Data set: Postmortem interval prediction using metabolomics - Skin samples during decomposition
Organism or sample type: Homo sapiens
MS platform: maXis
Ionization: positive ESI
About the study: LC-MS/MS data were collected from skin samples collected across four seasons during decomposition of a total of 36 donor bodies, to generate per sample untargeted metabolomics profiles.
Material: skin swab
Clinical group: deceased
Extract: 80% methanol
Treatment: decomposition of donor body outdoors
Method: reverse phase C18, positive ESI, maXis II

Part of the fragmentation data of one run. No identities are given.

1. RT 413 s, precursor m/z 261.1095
[101.024, 61]
[135.107, 51]
[161.136, 58]
[165.124, 45]
[165.164, 39]
[204.983, 38]
[227.089, 34]
[245.172, 57]
[245.227, 57]
[261.109, 1000]

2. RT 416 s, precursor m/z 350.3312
[88.111, 312]
[151.095, 445]
[184.168, 223]
[212.203, 140]
[240.235, 128]
[261.155, 188]
[303.230, 396]
[333.302, 1000]
[334.286, 239]
[348.260, 619]

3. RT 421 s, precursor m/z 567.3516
[177.111, 22]
[236.159, 20]
[253.140, 42]
[254.181, 56]
[267.130, 18]
[267.160, 31]
[293.215, 22]
[564.364, 23]
[565.380, 137]
[567.350, 1000]

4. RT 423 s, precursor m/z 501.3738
[168.139, 57]
[170.087, 55]
[173.121, 53]
[174.135, 51]
[190.109, 45]
[261.098, 49]
[263.225, 48]
[319.219, 56]
[499.367, 71]
[501.376, 1000]

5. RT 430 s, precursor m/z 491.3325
[93.070, 82]
[95.088, 87]
[195.100, 81]
[211.059, 107]
[211.093, 734]
[219.210, 79]
[277.215, 87]
[489.305, 307]
[489.348, 143]
[491.337, 1000]

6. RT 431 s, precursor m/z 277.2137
[109.090, 169]
[135.123, 202]
[143.097, 138]
[193.124, 166]
[217.156, 151]
[233.142, 146]
[240.093, 141]
[257.128, 146]
[261.197, 215]
[277.211, 1000]

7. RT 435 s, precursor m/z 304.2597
[89.021, 52]
[122.029, 53]
[145.084, 119]
[147.082, 86]
[171.091, 56]
[211.117, 54]
[219.194, 68]
[302.204, 47]
[304.259, 1000]

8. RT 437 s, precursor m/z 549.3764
[271.158, 149]
[337.109, 113]
[531.378, 76]
[533.364, 92]
[546.408, 743]
[547.212, 83]
[547.284, 83]
[547.358, 562]
[547.468, 66]
[549.377, 1000]

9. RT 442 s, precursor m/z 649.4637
[207.096, 804]
[209.114, 208]
[221.114, 384]
[251.125, 1000]
[252.124, 209]
[321.234, 297]
[337.105, 855]
[351.211, 354]
[647.437, 400]
[649.467, 659]

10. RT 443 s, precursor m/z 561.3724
[129.058, 144]
[207.101, 147]
[207.136, 290]
[249.146, 302]
[251.119, 250]
[267.152, 345]
[335.216, 373]
[501.359, 120]
[559.358, 295]
[561.377, 1000]

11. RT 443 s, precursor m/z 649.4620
[207.097, 1000]
[221.117, 209]
[251.124, 558]
[281.134, 251]
[319.229, 294]
[335.251, 424]
[337.105, 858]
[351.214, 263]
[647.438, 234]
[649.461, 737]

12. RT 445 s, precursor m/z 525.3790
[211.113, 245]
[229.146, 1000]
[279.231, 224]
[337.269, 602]
[338.276, 226]
[507.361, 559]
[523.275, 252]
[523.321, 241]
[523.357, 314]
[525.378, 482]

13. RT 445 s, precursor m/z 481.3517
[93.070, 357]
[167.065, 552]
[168.137, 354]
[185.114, 398]
[221.115, 1000]
[309.245, 357]
[337.223, 365]
[341.103, 342]
[479.269, 438]
[479.338, 805]

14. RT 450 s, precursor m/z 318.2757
[99.119, 83]
[127.144, 117]
[148.937, 121]
[150.063, 129]
[151.065, 102]
[152.073, 112]
[166.084, 76]
[245.194, 104]
[258.096, 74]
[318.273, 1000]

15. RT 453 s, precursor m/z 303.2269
[145.071, 211]
[179.087, 196]
[201.143, 351]
[225.222, 181]
[268.171, 177]
[301.210, 411]
[303.225, 1000]

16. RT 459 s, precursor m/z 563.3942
[207.135, 1000]
[251.126, 356]
[266.153, 307]
[267.153, 583]
[298.136, 605]
[306.201, 569]
[307.208, 177]
[560.416, 286]
[561.423, 293]
[563.388, 930]

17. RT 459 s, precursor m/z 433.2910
[137.065, 163]
[166.080, 1000]
[167.091, 765]
[199.104, 165]
[282.166, 180]
[303.225, 713]
[413.320, 195]
[417.316, 167]
[431.283, 195]
[431.326, 227]

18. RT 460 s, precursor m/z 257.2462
[107.086, 647]
[109.105, 753]
[153.131, 612]
[163.072, 541]
[167.138, 518]
[185.152, 823]
[220.223, 636]
[238.232, 1000]
[239.084, 482]
[240.191, 577]

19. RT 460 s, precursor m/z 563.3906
[207.103, 262]
[207.134, 841]
[208.143, 208]
[249.147, 240]
[251.126, 239]
[267.157, 495]
[298.137, 600]
[306.201, 273]
[561.422, 221]
[563.388, 1000]

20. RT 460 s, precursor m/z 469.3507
[135.115, 434]
[141.088, 545]
[159.105, 1000]
[187.099, 550]
[253.187, 465]
[293.196, 587]
[295.224, 920]
[451.336, 418]
[453.326, 783]
[467.369, 471]

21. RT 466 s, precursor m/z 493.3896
[109.108, 71]
[173.116, 73]
[213.149, 1000]
[214.150, 183]
[263.234, 75]
[321.279, 433]
[322.275, 121]
[345.243, 88]
[475.362, 80]
[491.343, 187]

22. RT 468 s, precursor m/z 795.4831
[295.219, 13]
[495.301, 11]
[523.286, 12]
[577.363, 10]
[669.351, 20]
[791.510, 10]
[792.542, 10]
[793.434, 9]
[793.566, 47]
[795.483, 1000]

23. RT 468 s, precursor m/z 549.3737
[211.094, 80]
[267.155, 32]
[269.174, 37]
[279.230, 34]
[361.272, 35]
[531.397, 55]
[546.393, 35]
[547.353, 157]
[547.405, 66]
[549.367, 1000]

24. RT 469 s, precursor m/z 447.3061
[167.065, 81]
[195.099, 41]
[275.195, 112]
[303.227, 1000]
[304.232, 186]
[445.230, 80]
[445.326, 39]
[447.304, 319]

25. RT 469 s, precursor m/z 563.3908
[207.104, 529]
[207.136, 999]
[251.127, 332]
[265.248, 602]
[267.160, 492]
[283.262, 658]
[298.131, 543]
[306.207, 603]
[307.207, 333]
[563.387, 1000]

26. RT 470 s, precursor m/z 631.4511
[319.224, 141]
[320.211, 51]
[335.206, 122]
[336.220, 51]
[337.196, 45]
[337.264, 49]
[613.458, 44]
[613.492, 40]
[629.437, 192]
[631.448, 1000]

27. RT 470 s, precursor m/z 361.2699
[105.033, 222]
[109.073, 115]
[163.078, 306]
[164.035, 151]
[164.057, 111]
[222.105, 128]
[267.266, 149]
[268.271, 107]
[359.264, 147]
[361.272, 1000]

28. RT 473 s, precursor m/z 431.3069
[179.173, 122]
[200.157, 111]
[239.239, 122]
[297.283, 166]
[395.373, 212]
[413.375, 1000]
[414.367, 193]
[415.322, 138]
[429.298, 141]
[429.327, 131]

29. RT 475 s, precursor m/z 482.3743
[97.105, 249]
[107.081, 236]
[168.141, 1000]
[199.139, 352]
[200.115, 206]
[202.093, 224]
[202.146, 270]
[226.181, 275]
[479.330, 213]
[479.373, 243]

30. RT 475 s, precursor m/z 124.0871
[123.080, 137]
[123.107, 121]
[124.083, 1000]
[124.567, 52]

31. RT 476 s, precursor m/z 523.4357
[177.133, 224]
[189.111, 378]
[195.137, 224]
[211.207, 391]
[249.226, 165]
[277.210, 433]
[278.219, 198]
[295.228, 1000]
[296.222, 165]
[521.357, 620]

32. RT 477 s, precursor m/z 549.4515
[107.086, 181]
[139.108, 149]
[237.220, 206]
[269.206, 137]
[277.216, 791]
[278.215, 174]
[295.229, 1000]
[377.341, 136]
[547.351, 184]
[547.400, 154]

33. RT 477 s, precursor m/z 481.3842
[142.087, 67]
[168.136, 128]
[200.135, 203]
[204.167, 63]
[277.189, 77]
[277.219, 69]
[324.278, 63]
[367.299, 64]
[479.335, 1000]
[481.382, 239]

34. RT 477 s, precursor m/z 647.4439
[117.093, 682]
[291.205, 471]
[307.163, 435]
[328.168, 342]
[333.200, 471]
[337.067, 453]
[337.114, 387]
[351.203, 471]
[644.459, 345]
[645.424, 1000]

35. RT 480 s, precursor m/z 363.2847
[89.011, 21]
[93.074, 23]
[154.097, 28]
[164.082, 21]
[231.193, 29]
[241.193, 19]
[249.249, 18]
[327.206, 18]
[361.271, 26]
[363.282, 1000]

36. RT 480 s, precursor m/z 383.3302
[102.070, 438]
[105.069, 486]
[135.079, 438]
[149.098, 500]
[213.148, 520]
[229.194, 486]
[281.292, 452]
[364.327, 425]
[367.330, 1000]
[381.289, 445]

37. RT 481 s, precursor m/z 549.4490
[95.085, 126]
[179.145, 154]
[189.110, 301]
[195.137, 247]
[237.220, 363]
[277.215, 604]
[278.219, 343]
[295.228, 1000]
[296.227, 191]
[547.367, 283]

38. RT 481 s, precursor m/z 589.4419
[237.004, 95]
[277.210, 105]
[291.193, 99]
[293.214, 172]
[309.198, 96]
[335.219, 146]
[587.355, 97]
[587.414, 135]
[587.471, 96]
[589.448, 1000]

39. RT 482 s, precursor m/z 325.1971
[95.089, 80]
[97.101, 55]
[184.169, 78]
[213.149, 62]
[254.251, 83]
[265.244, 87]
[275.091, 68]
[309.197, 68]
[323.290, 71]
[325.197, 1000]

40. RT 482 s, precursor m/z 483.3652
[171.109, 76]
[229.142, 1000]
[230.147, 117]
[231.149, 90]
[295.262, 574]
[296.263, 160]
[465.351, 343]
[466.367, 124]
[467.377, 95]
[481.359, 88]

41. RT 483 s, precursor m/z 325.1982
[81.069, 72]
[97.087, 73]
[100.076, 77]
[137.130, 61]
[170.157, 64]
[177.158, 76]
[189.164, 70]
[265.249, 131]
[323.264, 106]
[325.197, 1000]

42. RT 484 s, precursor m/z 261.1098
[121.055, 33]
[198.141, 48]
[261.111, 1000]

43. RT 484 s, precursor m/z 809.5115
[109.107, 486]
[171.143, 588]
[209.121, 750]
[314.136, 541]
[351.201, 595]
[390.218, 493]
[441.265, 493]
[459.309, 669]
[497.365, 500]
[807.550, 1000]

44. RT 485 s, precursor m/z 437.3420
[158.132, 36]
[171.116, 27]
[173.129, 28]
[185.137, 38]
[225.110, 36]
[229.167, 26]
[312.230, 29]
[419.331, 41]
[422.361, 29]
[437.338, 1000]

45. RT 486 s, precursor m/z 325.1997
[161.095, 85]
[167.145, 56]
[169.194, 43]
[211.124, 69]
[263.184, 50]
[272.936, 68]
[282.279, 50]
[323.232, 49]
[323.269, 96]
[325.197, 1000]

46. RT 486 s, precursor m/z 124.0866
[124.034, 111]
[124.088, 1000]
[124.205, 43]

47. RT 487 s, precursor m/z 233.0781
[214.156, 107]
[233.077, 1000]

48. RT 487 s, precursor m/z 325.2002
[100.077, 474]
[157.100, 595]
[173.085, 543]
[203.134, 517]
[227.198, 569]
[231.138, 474]
[265.245, 914]
[305.209, 483]
[323.146, 465]
[323.249, 1000]

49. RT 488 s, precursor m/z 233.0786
[215.107, 42]
[233.076, 1000]

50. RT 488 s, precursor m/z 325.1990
[98.099, 57]
[123.124, 41]
[125.091, 85]
[155.176, 58]
[209.111, 59]
[227.210, 35]
[257.274, 59]
[307.244, 79]
[323.299, 68]
[325.197, 1000]

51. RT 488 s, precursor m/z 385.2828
[130.994, 53]
[148.064, 59]
[167.029, 54]
[213.142, 62]
[245.121, 196]
[283.270, 46]
[366.257, 46]
[383.275, 80]
[383.331, 94]
[385.281, 1000]

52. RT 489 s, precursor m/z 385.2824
[91.046, 42]
[106.070, 46]
[159.096, 42]
[211.207, 82]
[213.149, 96]
[245.127, 141]
[367.246, 48]
[383.282, 76]
[383.314, 82]
[385.283, 1000]

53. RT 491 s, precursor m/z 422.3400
[95.086, 393]
[99.124, 551]
[141.161, 489]
[163.152, 511]
[205.195, 624]
[207.173, 1000]
[215.169, 472]
[223.136, 859]
[233.185, 388]
[363.301, 545]

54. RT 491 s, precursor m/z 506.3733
[109.100, 682]
[121.071, 400]
[213.141, 421]
[247.178, 390]
[277.229, 380]
[322.249, 421]
[349.227, 369]
[503.359, 390]
[504.372, 1000]
[506.380, 841]

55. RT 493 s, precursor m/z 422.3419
[141.165, 1000]
[161.137, 425]
[180.985, 311]
[204.191, 271]
[223.134, 682]
[224.137, 271]
[231.214, 346]
[324.293, 250]
[363.298, 550]
[405.366, 361]

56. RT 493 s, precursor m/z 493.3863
[121.097, 162]
[177.162, 188]
[213.152, 275]
[279.234, 300]
[378.235, 180]
[447.450, 188]
[475.382, 353]
[491.314, 193]
[491.367, 298]
[493.383, 1000]

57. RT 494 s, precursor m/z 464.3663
[127.062, 122]
[163.114, 110]
[182.085, 105]
[187.092, 104]
[189.103, 122]
[208.132, 167]
[277.217, 105]
[297.280, 124]
[314.121, 142]
[464.370, 1000]

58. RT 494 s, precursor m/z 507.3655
[142.124, 70]
[170.117, 668]
[225.101, 62]
[228.157, 480]
[229.144, 76]
[323.290, 378]
[491.320, 63]
[491.351, 67]
[505.347, 99]
[507.361, 1000]

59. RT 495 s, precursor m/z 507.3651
[170.115, 288]
[228.159, 264]
[235.194, 53]
[237.152, 49]
[295.259, 87]
[323.294, 81]
[505.316, 66]
[505.383, 48]
[505.412, 48]
[507.359, 1000]

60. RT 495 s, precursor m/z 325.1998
[123.091, 51]
[156.988, 56]
[211.078, 68]
[213.155, 62]
[256.236, 114]
[256.253, 123]
[269.134, 58]
[307.314, 52]
[323.311, 75]
[325.196, 1000]

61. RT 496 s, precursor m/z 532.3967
[171.129, 125]
[245.136, 167]
[267.269, 125]
[279.192, 161]
[291.192, 121]
[296.229, 136]
[297.283, 154]
[530.387, 159]
[530.403, 173]
[532.396, 1000]

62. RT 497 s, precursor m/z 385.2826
[105.069, 160]
[122.097, 107]
[148.058, 95]
[159.111, 97]
[229.266, 134]
[245.128, 172]
[265.261, 128]
[366.274, 120]
[383.257, 92]
[385.283, 1000]

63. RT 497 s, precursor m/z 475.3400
[193.069, 88]
[195.100, 148]
[197.130, 96]
[233.074, 113]
[303.226, 1000]
[304.220, 119]
[304.245, 139]
[457.324, 85]
[473.377, 145]
[473.447, 89]

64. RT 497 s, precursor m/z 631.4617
[221.111, 316]
[249.114, 165]
[274.214, 169]
[317.216, 248]
[319.232, 188]
[333.197, 151]
[501.325, 170]
[613.468, 229]
[629.447, 281]
[631.458, 1000]

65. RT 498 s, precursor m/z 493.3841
[97.066, 56]
[109.102, 188]
[167.113, 57]
[177.090, 55]
[214.118, 57]
[279.238, 55]
[323.296, 62]
[490.384, 257]
[491.374, 338]
[493.388, 1000]

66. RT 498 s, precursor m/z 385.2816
[105.069, 110]
[107.074, 137]
[119.088, 151]
[190.108, 115]
[199.135, 133]
[205.166, 119]
[245.117, 106]
[367.336, 113]
[383.289, 137]
[385.281, 1000]

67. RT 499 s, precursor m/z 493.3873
[95.085, 72]
[109.101, 131]
[163.092, 77]
[215.126, 113]
[323.291, 81]
[475.383, 152]
[476.385, 89]
[490.388, 629]
[491.383, 414]
[493.385, 1000]

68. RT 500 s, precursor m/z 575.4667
[109.104, 324]
[189.113, 405]
[277.213, 678]
[293.205, 361]
[295.229, 1000]
[297.246, 398]
[403.321, 317]
[403.357, 531]
[572.376, 342]
[575.468, 874]

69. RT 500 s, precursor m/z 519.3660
[171.106, 41]
[189.127, 42]
[226.207, 43]
[285.205, 42]
[293.210, 41]
[327.280, 41]
[503.379, 53]
[517.319, 48]
[517.361, 244]
[519.365, 1000]

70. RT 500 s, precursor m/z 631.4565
[183.133, 235]
[221.103, 222]
[335.218, 218]
[335.247, 199]
[337.269, 430]
[489.373, 188]
[501.304, 188]
[613.484, 206]
[629.448, 556]
[631.460, 1000]

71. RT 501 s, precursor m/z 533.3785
[135.117, 75]
[167.117, 87]
[195.099, 94]
[277.196, 145]
[277.220, 128]
[306.235, 81]
[339.292, 92]
[433.298, 84]
[531.384, 162]
[533.374, 1000]

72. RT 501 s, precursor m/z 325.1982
[95.085, 75]
[135.125, 57]
[143.094, 55]
[153.102, 57]
[181.154, 103]
[199.173, 70]
[214.065, 56]
[301.138, 73]
[307.310, 88]
[325.195, 1000]

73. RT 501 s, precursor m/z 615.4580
[175.152, 114]
[317.208, 257]
[318.213, 123]
[319.227, 386]
[321.237, 146]
[335.220, 288]
[336.216, 100]
[599.479, 94]
[613.444, 617]
[615.457, 1000]

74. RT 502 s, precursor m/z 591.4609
[277.215, 601]
[293.215, 164]
[295.225, 418]
[297.239, 213]
[306.207, 822]
[307.211, 169]
[335.217, 190]
[588.463, 229]
[589.437, 541]
[591.457, 1000]

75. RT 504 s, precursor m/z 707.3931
[297.026, 134]
[337.108, 333]
[365.138, 248]
[505.270, 131]
[505.290, 139]
[651.322, 218]
[704.563, 128]
[705.449, 231]
[705.493, 429]
[707.402, 1000]

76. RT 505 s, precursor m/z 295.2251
[125.102, 225]
[151.110, 506]
[161.138, 260]
[179.139, 410]
[189.109, 644]
[259.207, 310]
[277.181, 303]
[277.213, 1000]
[278.214, 271]
[293.217, 500]

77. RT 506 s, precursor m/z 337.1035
[95.090, 33]
[100.075, 27]
[109.095, 28]
[111.113, 30]
[149.135, 41]
[184.171, 57]
[280.293, 29]
[321.319, 88]
[322.321, 45]
[337.101, 1000]

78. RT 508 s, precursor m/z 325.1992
[93.066, 119]
[95.085, 119]
[109.101, 122]
[121.091, 150]
[269.129, 76]
[284.284, 90]
[321.743, 76]
[323.287, 264]
[323.306, 282]
[325.201, 1000]

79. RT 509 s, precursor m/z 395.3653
[145.101, 215]
[151.144, 144]
[157.102, 74]
[159.120, 152]
[160.097, 80]
[247.244, 88]
[277.055, 79]
[377.335, 91]
[393.344, 103]
[395.361, 1000]

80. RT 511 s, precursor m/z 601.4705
[168.130, 509]
[179.095, 542]
[319.193, 535]
[319.225, 625]
[365.116, 523]
[365.149, 484]
[598.468, 690]
[598.490, 845]
[599.446, 1000]
[599.502, 703]

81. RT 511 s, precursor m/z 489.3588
[133.089, 57]
[186.147, 56]
[218.164, 56]
[233.166, 49]
[267.187, 59]
[301.196, 65]
[304.236, 83]
[487.327, 57]
[487.386, 67]
[489.353, 1000]

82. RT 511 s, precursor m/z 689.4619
[175.137, 406]
[293.159, 301]
[515.367, 261]
[559.371, 270]
[561.372, 426]
[573.377, 330]
[631.463, 281]
[673.478, 293]
[687.116, 287]
[687.474, 1000]

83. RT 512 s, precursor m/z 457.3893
[201.147, 1000]
[202.147, 261]
[207.025, 145]
[297.086, 187]
[297.276, 781]
[298.286, 422]
[437.326, 149]
[437.359, 259]
[439.316, 149]
[439.388, 147]

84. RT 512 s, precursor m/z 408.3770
[127.150, 248]
[144.142, 1000]
[160.122, 205]
[185.128, 213]
[201.160, 165]
[202.191, 248]
[256.207, 220]
[380.246, 165]
[389.314, 264]
[406.328, 197]

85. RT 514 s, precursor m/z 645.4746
[319.213, 127]
[335.190, 136]
[335.262, 119]
[339.299, 163]
[364.257, 110]
[624.466, 105]
[629.474, 163]
[643.416, 151]
[643.449, 210]
[645.471, 1000]

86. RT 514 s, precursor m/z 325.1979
[111.074, 67]
[195.113, 55]
[275.251, 54]
[275.761, 19]
[289.291, 68]
[323.185, 46]
[323.260, 69]
[323.294, 102]
[325.200, 1000]

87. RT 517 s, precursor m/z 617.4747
[317.206, 55]
[319.225, 145]
[321.241, 63]
[333.182, 66]
[333.207, 103]
[335.217, 182]
[336.214, 66]
[337.226, 94]
[615.460, 1000]
[617.469, 978]

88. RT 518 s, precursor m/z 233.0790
[195.257, 99]
[233.075, 1000]

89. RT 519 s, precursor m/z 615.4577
[195.098, 64]
[317.160, 43]
[317.208, 79]
[319.218, 112]
[333.193, 78]
[335.223, 228]
[411.362, 46]
[613.442, 77]
[613.476, 56]
[615.462, 1000]

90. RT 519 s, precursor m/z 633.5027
[335.256, 757]
[337.276, 474]
[339.293, 638]
[353.267, 1000]
[615.459, 433]
[615.511, 478]
[616.494, 398]
[617.514, 376]
[631.479, 627]
[633.494, 671]

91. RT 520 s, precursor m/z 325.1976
[165.087, 80]
[179.176, 37]
[180.180, 48]
[185.101, 51]
[228.241, 42]
[266.053, 48]
[307.213, 48]
[323.175, 40]
[323.272, 45]
[325.197, 1000]

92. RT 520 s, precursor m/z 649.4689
[323.288, 243]
[337.106, 996]
[353.270, 302]
[505.342, 331]
[531.356, 370]
[629.454, 257]
[646.454, 233]
[647.445, 696]
[647.485, 650]
[649.477, 1000]

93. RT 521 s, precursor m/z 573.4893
[195.136, 338]
[213.154, 465]
[277.214, 1000]
[279.239, 342]
[293.216, 458]
[295.232, 407]
[317.169, 935]
[337.098, 411]
[377.268, 393]
[571.459, 349]

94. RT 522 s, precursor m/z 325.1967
[88.098, 78]
[169.162, 97]
[184.150, 78]
[249.192, 83]
[279.236, 82]
[305.242, 82]
[307.206, 104]
[323.261, 89]
[323.293, 193]
[325.197, 1000]

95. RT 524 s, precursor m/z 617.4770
[317.214, 53]
[319.226, 53]
[321.280, 40]
[323.284, 82]
[333.200, 46]
[335.227, 148]
[335.267, 77]
[351.246, 40]
[615.451, 438]
[617.475, 1000]

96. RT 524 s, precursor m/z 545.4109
[117.064, 472]
[141.054, 437]
[163.111, 444]
[264.166, 416]
[265.044, 740]
[291.194, 1000]
[323.287, 683]
[326.309, 458]
[405.229, 923]
[479.381, 493]

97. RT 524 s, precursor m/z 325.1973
[121.099, 49]
[136.126, 51]
[137.077, 59]
[247.245, 53]
[305.243, 73]
[308.271, 43]
[309.045, 49]
[323.121, 51]
[323.290, 151]
[325.196, 1000]

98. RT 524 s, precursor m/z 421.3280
[105.073, 80]
[127.139, 79]
[139.112, 89]
[149.031, 75]
[161.094, 75]
[180.978, 106]
[295.164, 77]
[311.133, 163]
[405.357, 84]
[421.323, 1000]

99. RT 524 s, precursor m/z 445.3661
[163.107, 343]
[165.090, 338]
[171.116, 301]
[191.139, 343]
[341.018, 311]
[389.179, 356]
[409.308, 343]
[427.324, 461]
[443.328, 598]
[445.361, 1000]

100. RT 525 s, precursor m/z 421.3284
[91.055, 78]
[123.113, 75]
[180.984, 234]
[200.151, 101]
[217.202, 105]
[293.124, 76]
[306.147, 76]
[367.182, 86]
[419.341, 177]
[421.324, 1000]

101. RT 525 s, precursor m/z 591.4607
[279.232, 297]
[293.231, 363]
[306.205, 402]
[309.240, 637]
[311.221, 368]
[335.193, 337]
[337.272, 449]
[589.425, 318]
[589.451, 340]
[591.459, 1000]

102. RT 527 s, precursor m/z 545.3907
[109.065, 52]
[185.116, 123]
[247.154, 71]
[265.076, 239]
[266.076, 104]
[266.104, 55]
[405.235, 226]
[406.240, 131]
[543.372, 68]
[545.388, 1000]

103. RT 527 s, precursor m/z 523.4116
[224.203, 1000]
[242.207, 681]
[243.100, 383]
[260.221, 524]
[261.229, 281]
[298.272, 212]
[383.257, 469]
[506.408, 212]
[506.457, 333]
[523.408, 804]

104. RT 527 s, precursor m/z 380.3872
[162.067, 967]
[167.014, 550]
[231.176, 800]
[253.174, 983]
[287.241, 667]
[294.248, 667]
[301.203, 949]
[349.149, 833]
[378.237, 1000]
[378.274, 550]

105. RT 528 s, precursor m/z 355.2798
[83.089, 879]
[118.026, 788]
[121.105, 637]
[187.066, 864]
[237.180, 667]
[277.189, 894]
[329.701, 1000]
[353.206, 727]
[353.244, 606]
[353.291, 894]

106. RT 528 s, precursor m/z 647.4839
[273.187, 107]
[323.273, 116]
[337.098, 266]
[354.315, 84]
[631.501, 94]
[644.448, 116]
[644.482, 97]
[645.468, 403]
[645.577, 88]
[647.486, 1000]

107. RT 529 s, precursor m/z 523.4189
[98.986, 476]
[224.205, 497]
[240.157, 255]
[242.204, 448]
[243.095, 1000]
[244.113, 452]
[383.214, 348]
[383.254, 621]
[463.376, 297]
[521.366, 293]

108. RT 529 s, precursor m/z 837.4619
[117.095, 159]
[184.966, 127]
[214.040, 130]
[293.211, 152]
[781.406, 307]
[782.421, 139]
[834.600, 234]
[835.482, 152]
[835.585, 287]
[837.464, 1000]

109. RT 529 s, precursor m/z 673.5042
[277.234, 49]
[295.260, 48]
[335.219, 119]
[339.256, 53]
[342.307, 47]
[586.367, 49]
[670.447, 53]
[671.399, 49]
[671.485, 382]
[673.504, 1000]

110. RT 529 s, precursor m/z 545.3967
[125.057, 40]
[185.106, 79]
[233.123, 41]
[265.074, 206]
[289.124, 38]
[319.233, 45]
[401.351, 39]
[405.245, 184]
[406.249, 54]
[545.398, 1000]

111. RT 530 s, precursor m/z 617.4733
[195.103, 126]
[285.253, 99]
[319.221, 178]
[322.170, 136]
[335.229, 136]
[335.254, 150]
[336.228, 98]
[599.467, 102]
[615.447, 369]
[617.468, 1000]

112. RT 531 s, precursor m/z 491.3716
[95.091, 69]
[136.107, 76]
[161.098, 55]
[168.115, 92]
[214.160, 72]
[235.127, 60]
[345.274, 72]
[346.299, 69]
[489.403, 81]
[491.374, 1000]

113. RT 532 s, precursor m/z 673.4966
[197.133, 48]
[335.212, 57]
[377.241, 40]
[377.314, 52]
[559.355, 46]
[654.455, 41]
[670.476, 45]
[671.447, 138]
[671.492, 251]
[673.495, 1000]

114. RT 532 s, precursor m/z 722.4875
[383.144, 387]
[439.206, 293]
[495.268, 284]
[551.327, 335]
[607.387, 382]
[609.396, 207]
[663.400, 206]
[663.454, 1000]
[664.454, 685]
[685.434, 373]

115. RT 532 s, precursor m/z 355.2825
[177.136, 111]
[338.350, 86]
[353.185, 72]
[353.236, 106]
[353.275, 147]
[353.365, 93]
[355.279, 1000]

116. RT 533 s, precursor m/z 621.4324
[173.125, 38]
[297.276, 34]
[324.299, 43]
[349.225, 40]
[495.276, 47]
[618.435, 49]
[618.482, 38]
[619.451, 83]
[619.487, 105]
[621.433, 1000]

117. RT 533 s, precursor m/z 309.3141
[95.089, 750]
[110.104, 705]
[139.133, 705]
[139.152, 829]
[169.154, 1000]
[173.103, 454]
[193.123, 523]
[197.201, 670]
[226.221, 841]
[291.183, 591]

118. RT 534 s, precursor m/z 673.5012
[135.075, 30]
[165.127, 30]
[223.131, 33]
[335.201, 31]
[377.281, 57]
[419.231, 31]
[670.466, 34]
[671.470, 69]
[671.504, 109]
[673.497, 1000]
